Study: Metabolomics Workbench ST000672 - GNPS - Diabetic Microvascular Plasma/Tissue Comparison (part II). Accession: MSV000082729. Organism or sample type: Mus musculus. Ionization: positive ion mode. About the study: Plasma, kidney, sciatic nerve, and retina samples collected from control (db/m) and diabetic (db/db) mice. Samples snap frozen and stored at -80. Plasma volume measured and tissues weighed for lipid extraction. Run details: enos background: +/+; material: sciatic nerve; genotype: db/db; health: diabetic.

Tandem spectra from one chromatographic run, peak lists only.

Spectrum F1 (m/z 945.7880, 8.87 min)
> 60 %	858.691
5–25 %	184.074 844.673 945.793

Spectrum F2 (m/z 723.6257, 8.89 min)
> 60 %	723.625
5–25 %	59.063 247.245 423.341 424.350 603.546 604.528 604.547 663.449 663.473 706.507
≤ 5 %	426.350 603.509 706.625

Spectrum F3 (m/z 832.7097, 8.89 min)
> 60 %	691.647
5–25 %	689.642 690.645
≤ 5 %	184.073

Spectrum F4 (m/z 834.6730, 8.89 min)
> 60 %	834.677
25–60 %	693.655
5–25 %	691.647 692.649
≤ 5 %	184.074 535.438 561.451 563.469 575.501 589.474 601.511 690.640 799.665 817.690

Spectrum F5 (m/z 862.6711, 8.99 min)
> 60 %	827.710
25–60 %	184.073 575.502 589.479
5–25 %	185.076 545.453 565.480 571.467 573.485 577.519 591.492 601.514 603.537 845.727

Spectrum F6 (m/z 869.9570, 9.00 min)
> 60 %	184.073 844.680 866.661
5–25 %	683.598 711.630 807.576 810.605 845.658 845.689 858.688 858.721 859.708 865.708 867.666

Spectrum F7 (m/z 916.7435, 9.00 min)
> 60 %	858.691
25–60 %	916.757
5–25 %	184.074 601.516 881.753
≤ 5 %	599.497 619.525 821.470 899.766

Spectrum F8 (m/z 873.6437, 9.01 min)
> 60 %	184.073
25–60 %	185.076
5–25 %	125.001 870.923
≤ 5 %	608.462 609.467

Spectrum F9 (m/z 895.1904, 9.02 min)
> 60 %	711.625 835.613 836.615
25–60 %	712.630
5–25 %	146.982 184.072 689.642 690.648 892.822 895.193
≤ 5 %	872.707 873.709

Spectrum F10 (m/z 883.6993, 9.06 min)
> 60 %	872.709
5–25 %	184.073 711.620 835.617 873.711 883.696
≤ 5 %	504.343 689.646 836.623

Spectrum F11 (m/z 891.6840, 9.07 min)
> 60 %	891.680
5–25 %	504.343 574.490 576.505 590.452 602.519 856.741 872.705 874.759
≤ 5 %	573.484 575.500 601.516 689.644 707.496

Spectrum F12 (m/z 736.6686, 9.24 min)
> 60 %	437.363 603.534
25–60 %	439.378 463.378 575.502
5–25 %	409.330 465.395 491.409 519.438 547.469 631.565
≤ 5 %	435.344 549.484 719.613

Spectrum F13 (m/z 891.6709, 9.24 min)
> 60 %	856.745
25–60 %	602.520
5–25 %	504.342 573.486 574.490 575.504 576.504 578.519 590.450 600.505 601.518 604.535 838.731 874.755

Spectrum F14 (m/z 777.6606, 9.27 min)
> 60 %	662.615 777.658
5–25 %	59.064 184.072 385.275 386.280 504.372 717.567
≤ 5 %	388.291 393.298 479.419 592.550 605.542 661.609

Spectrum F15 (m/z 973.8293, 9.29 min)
> 60 %	872.709
5–25 %	184.074 973.834
≤ 5 %	873.715 874.712

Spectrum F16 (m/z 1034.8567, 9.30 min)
> 60 %	1016.838 1034.842
5–25 %	574.557
≤ 5 %	313.273 449.290 551.499 572.539 590.554 592.572 600.573

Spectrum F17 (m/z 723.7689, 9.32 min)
> 60 %	688.631
5–25 %	337.274 338.277 339.290 340.291 423.383 424.385 425.397 426.404 706.637 723.770
≤ 5 %	88.112 636.649 663.447

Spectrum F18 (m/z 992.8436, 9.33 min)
> 60 %	974.834 992.842
5–25 %	264.268 548.537
≤ 5 %	427.304 530.525 566.549 574.550

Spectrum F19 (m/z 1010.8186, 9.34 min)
> 60 %	1010.831
25–60 %	992.846
5–25 %	313.273 549.487 584.557 592.565 610.578 612.590
≤ 5 %	311.256 339.286 427.305 566.547 574.556 594.578

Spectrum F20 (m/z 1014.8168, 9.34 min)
> 60 %	1014.828
5–25 %	872.707 954.701
≤ 5 %	184.072 646.412 894.707 970.678 970.711 1011.666

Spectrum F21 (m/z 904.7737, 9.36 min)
> 60 %	904.776
25–60 %	846.689 869.757
5–25 %	587.505 603.532
≤ 5 %	184.073 577.520 589.519 601.516 631.485 817.654 851.741 887.682 887.739

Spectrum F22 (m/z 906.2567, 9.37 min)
> 60 %	906.253
5–25 %	355.068 429.089
≤ 5 %	221.084 281.053 341.018 504.349 603.541 847.685 870.735 870.767 871.761 871.798 889.691

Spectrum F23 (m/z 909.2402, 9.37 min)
> 60 %	577.516 601.523 617.510
25–60 %	184.075 431.088 575.507 725.649 726.648 849.638 850.608 850.642 857.769 873.766 895.701

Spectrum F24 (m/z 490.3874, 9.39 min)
> 60 %	100.114 490.389
5–25 %	83.087 149.019

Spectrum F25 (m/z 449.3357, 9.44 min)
> 60 %	449.336
25–60 %	59.064
≤ 5 %	308.164

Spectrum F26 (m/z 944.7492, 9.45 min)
> 60 %	886.721 944.759
5–25 %	184.074 599.499 909.787
≤ 5 %	491.370 601.512 627.532 788.636 799.675

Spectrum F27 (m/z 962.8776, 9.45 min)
> 60 %	875.714
25–60 %	874.713
5–25 %	88.114 184.073 601.512 894.678 945.752
≤ 5 %	577.524 663.503 665.517 873.721 880.666 927.784 945.794

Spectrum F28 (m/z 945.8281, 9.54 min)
> 60 %	887.725
25–60 %	858.689
5–25 %	184.072 844.678 872.706 886.722 910.791

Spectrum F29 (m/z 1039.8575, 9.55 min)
> 60 %	1039.866
5–25 %	427.305 428.308 595.584 612.590 613.592 639.609 1021.874
≤ 5 %	577.516 578.522 594.583 621.600 641.620 1004.879

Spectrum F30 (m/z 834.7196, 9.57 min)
> 60 %	575.501 834.726
25–60 %	603.533
5–25 %	88.113 577.516
≤ 5 %	184.073 535.436 549.486 561.450 817.681

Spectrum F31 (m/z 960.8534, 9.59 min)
> 60 %	873.710
25–60 %	960.840
5–25 %	184.073 872.707

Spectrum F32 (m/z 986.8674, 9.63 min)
> 60 %	986.864
25–60 %	899.721
5–25 %	88.113
≤ 5 %	184.074 729.546 871.681 886.730 887.735 896.898 898.687 898.722 926.657 969.632 969.832

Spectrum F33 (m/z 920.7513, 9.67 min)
> 60 %	603.534
25–60 %	601.517 605.547 885.787
5–25 %	575.502 619.530 621.537 775.664 903.797
≤ 5 %	467.370 491.373 620.533 735.631 757.630

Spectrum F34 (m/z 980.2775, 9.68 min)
> 60 %	980.267
5–25 %	281.052 341.020 355.074 429.085 503.105 963.732
≤ 5 %	221.081 295.107 326.973 415.035 655.495 895.705 898.683

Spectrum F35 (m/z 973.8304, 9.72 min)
> 60 %	872.706 886.722
5–25 %	184.073 973.831

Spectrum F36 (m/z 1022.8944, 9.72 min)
> 60 %	1022.888
25–60 %	1004.880
5–25 %	264.268 578.587 596.597 604.600 606.616 622.608 624.628
≤ 5 %	427.310 576.574 586.592 603.585

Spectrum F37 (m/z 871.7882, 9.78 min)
> 60 %	573.483 574.488 600.503 854.724
25–60 %	572.475 575.495 576.499 599.497
5–25 %	184.074 571.468 598.489 601.509 602.515 836.710

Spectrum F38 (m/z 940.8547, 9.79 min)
> 60 %	88.114
5–25 %	89.117 599.502 601.519 603.527 641.513
≤ 5 %	579.540 623.493 905.768 923.777 937.786 937.831

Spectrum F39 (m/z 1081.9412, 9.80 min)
> 60 %	1046.894 1081.934
25–60 %	1064.891
5–25 %	884.845 1063.917
≤ 5 %	264.269 394.403 602.586 620.597 630.617 648.638 654.633 782.649 1005.879

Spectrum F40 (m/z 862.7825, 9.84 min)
> 60 %	862.778
25–60 %	88.114
5–25 %	575.503 577.517 603.533
≤ 5 %	549.487 563.468 589.482 631.561 761.580 845.710 860.021

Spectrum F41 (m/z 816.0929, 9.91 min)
> 60 %	184.074
5–25 %	185.079 390.274 728.552
≤ 5 %	124.999 339.302

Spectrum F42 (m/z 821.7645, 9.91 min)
> 60 %	548.473 549.482 550.488 575.495 576.502
25–60 %	521.451 522.458 523.465 524.470 547.466 804.702
5–25 %	525.474 574.489 604.528

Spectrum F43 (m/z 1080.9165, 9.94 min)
> 60 %	1080.930
25–60 %	654.636
5–25 %	636.626 1062.928
≤ 5 %	264.268 614.616 618.617 632.632 634.637 651.650 652.648 653.646 680.668 1045.908

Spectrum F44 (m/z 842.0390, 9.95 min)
> 60 %	184.072
5–25 %	88.111 123.114 577.506 599.523 702.679 827.661

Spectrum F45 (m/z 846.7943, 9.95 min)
> 60 %	549.480 573.481 575.496
25–60 %	547.469 548.474 550.489 551.493 572.473 574.488 601.510 829.716
5–25 %	576.504 577.507 600.505

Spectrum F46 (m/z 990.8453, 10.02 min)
> 60 %	990.845
5–25 %	88.114 903.754
≤ 5 %	184.073 185.078 874.706 875.693 875.715 889.733 902.746 902.781 973.701 987.694

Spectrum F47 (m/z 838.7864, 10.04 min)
> 60 %	838.779
5–25 %	88.112 579.534
≤ 5 %	522.459 524.482 537.502 551.490 551.507 577.513 582.479 607.585 779.602 820.716 836.048

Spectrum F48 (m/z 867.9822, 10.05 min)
> 60 %	88.112
5–25 %	89.116 580.544 593.532 599.484 599.503 607.558 683.585 684.596
≤ 5 %	90.119 587.500 596.443

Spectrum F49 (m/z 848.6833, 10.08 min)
> 60 %	549.480 575.497 576.505 577.508
25–60 %	548.474 550.490 551.493 574.490 603.525 831.733
5–25 %	547.472 573.487 602.522 846.045

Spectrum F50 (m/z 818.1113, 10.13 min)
> 60 %	184.074
5–25 %	125.002 185.074 186.085 339.290 573.503

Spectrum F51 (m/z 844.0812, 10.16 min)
> 60 %	184.072
25–60 %	184.088
5–25 %	125.008 659.588 842.001
≤ 5 %	185.073

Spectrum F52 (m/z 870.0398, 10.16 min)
> 60 %	184.076 851.716
25–60 %	573.458 600.478 601.511
5–25 %	597.481

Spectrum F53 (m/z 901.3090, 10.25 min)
> 60 %	601.516 602.521 603.530
25–60 %	604.535
5–25 %	599.500 600.506 605.540 883.768 884.772
≤ 5 %	184.073 263.235 265.253 339.289 865.756

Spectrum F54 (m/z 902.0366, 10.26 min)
> 60 %	601.516 602.520 604.535
25–60 %	603.531 884.773
5–25 %	600.505
≤ 5 %	184.074 263.237 339.289 599.499 605.541 606.544 866.764 898.918

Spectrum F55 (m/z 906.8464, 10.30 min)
> 60 %	906.839
25–60 %	102.129
≤ 5 %	60.085 74.097 604.526 623.490 624.502 903.937

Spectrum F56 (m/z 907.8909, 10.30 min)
> 60 %	102.129
5–25 %	103.133 625.515
≤ 5 %	88.115 577.527 601.515 624.489 626.528

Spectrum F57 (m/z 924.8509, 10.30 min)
> 60 %	625.517 907.771
25–60 %	577.518 601.517 603.533 627.533 651.532
5–25 %	313.254 339.289 575.497 599.503 623.501 629.547 889.759

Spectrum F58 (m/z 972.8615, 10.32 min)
> 60 %	116.144
25–60 %	88.114
5–25 %	89.117
≤ 5 %	102.130 575.512 577.524 671.508 871.696

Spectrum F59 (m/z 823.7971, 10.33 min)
> 60 %	550.490
25–60 %	549.487 552.505 578.521
5–25 %	523.471 524.474 551.503 577.518

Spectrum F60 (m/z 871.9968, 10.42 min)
> 60 %	184.074
5–25 %	185.077 573.486 574.494 575.500 576.494 589.527 598.484 599.503 600.511 601.525 686.615 854.720 854.745

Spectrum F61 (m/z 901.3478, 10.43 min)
> 60 %	601.517 603.532
25–60 %	599.503 602.522 604.537
5–25 %	600.507 605.549 883.774 884.777
≤ 5 %	263.238 339.291 577.519 606.553 627.534

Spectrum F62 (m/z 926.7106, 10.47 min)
> 60 %	603.533 627.533 629.549 909.788
25–60 %	599.503 601.518
5–25 %	289.253 339.289 577.518 625.519 631.565 653.548 891.778 923.853

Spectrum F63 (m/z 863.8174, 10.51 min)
> 60 %	566.524 576.507 590.523
25–60 %	564.508 565.520 575.500 578.525 589.515
5–25 %	562.487 563.504 577.521 592.539 603.538 604.541

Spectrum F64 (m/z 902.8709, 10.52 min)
> 60 %	603.533
25–60 %	601.518
5–25 %	265.253 605.545 885.789
≤ 5 %	339.290 575.504 577.517 605.146 629.549 899.930

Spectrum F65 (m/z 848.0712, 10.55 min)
> 60 %	575.499 760.568
25–60 %	550.507 573.461
5–25 %	184.069 549.510 565.506 573.489 573.688 576.485 576.521 577.517 662.604 760.615

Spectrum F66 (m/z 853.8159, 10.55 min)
> 60 %	579.523 580.526
25–60 %	552.501 553.506 554.509 578.521
5–25 %	551.498 577.517
≤ 5 %	550.486 581.540 582.542

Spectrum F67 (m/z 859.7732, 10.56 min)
> 60 %	577.515 859.768
25–60 %	603.532
5–25 %	575.496 579.533
≤ 5 %	184.074 313.273 562.523 605.551 841.763 857.031

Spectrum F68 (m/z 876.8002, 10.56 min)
> 60 %	577.514 603.529 876.794
25–60 %	575.498 579.526
5–25 %	265.252 579.090 605.540 859.768 873.998
≤ 5 %	339.289 578.522 578.904 605.140

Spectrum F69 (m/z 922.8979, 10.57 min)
> 60 %	88.113
5–25 %	89.118 577.520 603.530
≤ 5 %	102.129 863.608

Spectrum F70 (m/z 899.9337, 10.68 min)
> 60 %	600.505 602.523
25–60 %	599.502 601.516 882.761
5–25 %	184.073 603.534 604.539 617.550
≤ 5 %	629.555 864.738

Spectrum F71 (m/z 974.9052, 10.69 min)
> 60 %	974.908
5–25 %	88.114 102.129
≤ 5 %	873.711 971.787

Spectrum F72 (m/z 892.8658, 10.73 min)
> 60 %	591.530 592.538 593.544 605.542
25–60 %	577.516 590.521 595.558 604.538 619.561
5–25 %	576.507 579.526 594.553 603.535 618.551

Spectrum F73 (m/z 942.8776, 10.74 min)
> 60 %	643.564 645.580
25–60 %	601.518 615.533 629.549 925.816
5–25 %	573.485 599.503 603.530 617.550 627.533 631.566 669.581 671.595

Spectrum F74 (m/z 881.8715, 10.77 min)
> 60 %	579.525 580.531 581.540 607.556 608.560
25–60 %	578.522 582.543 606.553
5–25 %	577.517 605.547
≤ 5 %	864.801 879.009

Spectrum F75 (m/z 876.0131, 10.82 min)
> 60 %	576.505 578.521 602.520
25–60 %	575.503 577.518 601.516
5–25 %	184.073 603.532 604.537 858.762
≤ 5 %	574.490 690.644 788.615 840.744

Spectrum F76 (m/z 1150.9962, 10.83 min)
> 60 %	1150.993
5–25 %	573.484 575.500 597.486 599.501 851.709 853.726 855.743 877.728 879.741
≤ 5 %	549.488 577.519 601.519 603.533

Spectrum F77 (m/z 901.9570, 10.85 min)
> 60 %	602.521
25–60 %	601.517 603.534 604.536
5–25 %	184.073 600.506 884.773
≤ 5 %	599.504 866.765

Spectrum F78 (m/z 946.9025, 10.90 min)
> 60 %	646.583 647.586
25–60 %	603.527 604.533 605.538 619.556 648.595 649.602
5–25 %	602.521 618.551 632.564 633.570 645.579 929.839

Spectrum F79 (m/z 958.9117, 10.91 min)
> 60 %	659.595
25–60 %	603.531 660.600 661.605 941.844
5–25 %	575.500 600.505 601.512 602.520 631.565 657.580 658.581 685.605 687.623

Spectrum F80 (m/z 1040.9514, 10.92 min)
> 60 %	1040.952
5–25 %	102.129
≤ 5 %	88.113 184.069 601.519 906.825 923.821 961.792 961.827 980.737 982.824 987.722 987.754 987.780

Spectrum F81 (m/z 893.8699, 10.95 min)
> 60 %	592.537 594.552 606.552 620.568
25–60 %	577.517 578.523 591.534 593.551 605.547 619.561
5–25 %	580.534 890.950
≤ 5 %	579.537

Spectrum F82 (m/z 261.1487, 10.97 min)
> 60 %	98.976
25–60 %	160.000
5–25 %	99.978 99.988 140.001 141.005 159.035 160.040 162.096 201.058 201.076

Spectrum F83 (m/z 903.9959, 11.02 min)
> 60 %	604.538
25–60 %	603.533
5–25 %	601.518 602.521 605.549 606.551 886.789

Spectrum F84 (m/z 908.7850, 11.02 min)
> 60 %	606.553 607.556
25–60 %	605.550 608.568 609.572
5–25 %	578.522 579.526 634.585 635.589
≤ 5 %	577.518 633.577 891.823 905.943

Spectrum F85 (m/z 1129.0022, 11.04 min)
> 60 %	1129.005
25–60 %	855.740
5–25 %	549.485 573.485 575.502 577.517 601.517 603.532 829.726 831.739 857.757 1111.974
≤ 5 %	547.469 854.726

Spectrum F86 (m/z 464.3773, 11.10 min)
> 60 %	464.373
25–60 %	74.098
5–25 %	88.113 102.123 147.066 342.015 343.027 381.227 429.084 431.092
≤ 5 %	74.053 148.073 342.997 431.079

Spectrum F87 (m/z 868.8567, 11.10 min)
> 60 %	868.861
5–25 %	184.074
≤ 5 %	571.468 573.481 593.577 594.576 595.592 597.507 683.592 685.585 781.583 795.768 809.607 866.095

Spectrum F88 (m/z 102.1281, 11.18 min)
> 60 %	102.130
25–60 %	60.048 60.085
5–25 %	58.069 74.099
≤ 5 %	57.074 72.083

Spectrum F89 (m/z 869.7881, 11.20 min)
> 60 %	869.789
≤ 5 %	184.072 207.999 572.470 684.603 715.656 780.741 782.567 796.788 809.588 810.625 811.666 852.591 854.830

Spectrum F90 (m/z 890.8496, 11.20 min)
> 60 %	591.568 593.587 890.840
25–60 %	617.586
5–25 %	575.501 589.554 603.533 619.598 873.828
≤ 5 %	561.527 563.540 565.557 577.522 605.551

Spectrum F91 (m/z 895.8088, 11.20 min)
> 60 %	895.800
5–25 %	712.630 836.619
≤ 5 %	184.071 598.485 690.648 810.593 822.814
